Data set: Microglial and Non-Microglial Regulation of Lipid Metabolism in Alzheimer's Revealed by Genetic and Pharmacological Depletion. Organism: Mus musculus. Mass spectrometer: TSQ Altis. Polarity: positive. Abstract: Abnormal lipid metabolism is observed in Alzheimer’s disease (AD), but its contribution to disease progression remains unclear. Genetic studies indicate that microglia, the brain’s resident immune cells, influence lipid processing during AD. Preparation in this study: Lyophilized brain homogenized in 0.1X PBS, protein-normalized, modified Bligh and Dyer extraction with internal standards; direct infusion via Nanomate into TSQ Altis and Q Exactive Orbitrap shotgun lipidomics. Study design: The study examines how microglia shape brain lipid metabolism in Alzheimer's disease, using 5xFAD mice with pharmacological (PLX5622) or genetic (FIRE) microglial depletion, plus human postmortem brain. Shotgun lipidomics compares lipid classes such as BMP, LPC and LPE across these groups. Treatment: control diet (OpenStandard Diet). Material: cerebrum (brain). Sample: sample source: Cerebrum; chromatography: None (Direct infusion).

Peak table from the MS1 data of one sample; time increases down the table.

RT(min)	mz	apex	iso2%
0.05	500.3	1.6e5	-
0.08	974.5	3.1e4	-
0.10	710.4	1.4e5	-
0.10	550.8	6.9e4	-
0.12	588.7	7.1e4	-
0.12	609.8	5.6e4	-
0.12	903.2	4.2e4	-
0.15	556.9	8.0e4	-
0.15	619.8	7.1e4	-
0.17	954.8	2.0e4	-
0.17	956.4	1.8e4	-
0.18	514.8	6.6e4	-
0.18	538.8	4.7e4	-
0.18	881.1	4.0e4	-
0.20	826.3	5.4e4	-
0.20	993.8	1.8e4	-
0.20	986.8	1.4e4	-
0.22	583.4	1.4e5	-
0.23	906.3	3.1e4	-
0.23	883.9	1.9e4	-
0.23	950.3	1.7e4	-
0.25	829.2	3.3e4	-
0.25	924.8	1.9e4	-
0.27	858.0	5.3e4	-
0.32	561.1	4.9e4	-
0.32	563.6	4.6e4	-
0.33	875.2	5.1e4	-
0.33	917.7	4.7e4	-
0.33	646.0	4.4e4	-
0.33	871.2	4.4e4	-
0.33	897.0	4.2e4	-
0.33	899.0	4.0e4	-
0.33	936.6	3.8e4	-
0.33	880.0	3.8e4	-
0.33	667.6	3.6e4	-
0.33	989.3	3.2e4	-
0.33	907.6	2.7e4	-
0.33	894.8	2.7e4	-
0.33	890.9	2.6e4	-
0.35	509.3	1.2e5	-
0.35	616.9	8.8e4	-
0.35	551.2	7.2e4	-
0.35	658.5	6.9e4	-
0.35	726.7	6.8e4	-
0.35	685.6	6.8e4	-
0.35	508.0	6.7e4	-
0.35	602.9	6.7e4	-
0.35	561.8	6.6e4	-
0.35	664.0	5.2e4	-
0.35	884.6	5.1e4	-
0.35	878.4	5.1e4	-
0.35	983.8	5.1e4	-
0.35	610.4	4.8e4	-
0.35	654.4	4.8e4	-
0.35	940.9	4.7e4	-
0.35	933.5	4.7e4	-
0.35	853.0	4.5e4	-
0.35	956.6	4.4e4	-
0.35	909.0	3.8e4	-
0.35	877.5	3.6e4	-
0.35	955.6	3.6e4	-
0.35	554.3	3.6e4	-
0.35	904.4	3.5e4	-
0.35	985.7	3.5e4	-
0.35	947.4	3.3e4	-
0.35	922.8	3.3e4	-
0.35	886.9	3.2e4	-
0.35	994.7	3.2e4	-
0.35	970.0	3.1e4	-
0.35	953.6	2.8e4	-
0.35	994.1	1.6e4	-
0.37	679.4	1.4e5	-
0.37	712.5	7.5e4	-
0.37	687.2	7.0e4	-
0.37	827.5	6.6e4	-
0.37	600.6	6.4e4	-
0.37	580.9	5.9e4	-
0.37	502.9	5.9e4	-
0.37	711.3	5.9e4	-
0.37	558.1	5.7e4	-
0.37	596.5	5.2e4	-
0.37	552.2	5.0e4	-
0.37	731.0	4.9e4	-
0.37	863.7	4.9e4	-
0.37	623.8	4.9e4	-
0.37	566.0	4.7e4	-
0.37	538.2	4.6e4	-
0.37	569.1	4.6e4	-
0.37	969.7	4.1e4	-
0.37	665.1	4.1e4	-
0.37	614.6	4.1e4	-
0.37	977.3	3.8e4	-
0.37	958.2	3.4e4	-
0.37	965.9	3.2e4	-
0.37	975.5	3.1e4	-
0.37	963.7	3.1e4	-
0.37	988.6	3.1e4	-
0.37	982.0	2.2e4	-
0.38	803.4	1.0e5	-
0.38	722.7	8.6e4	-
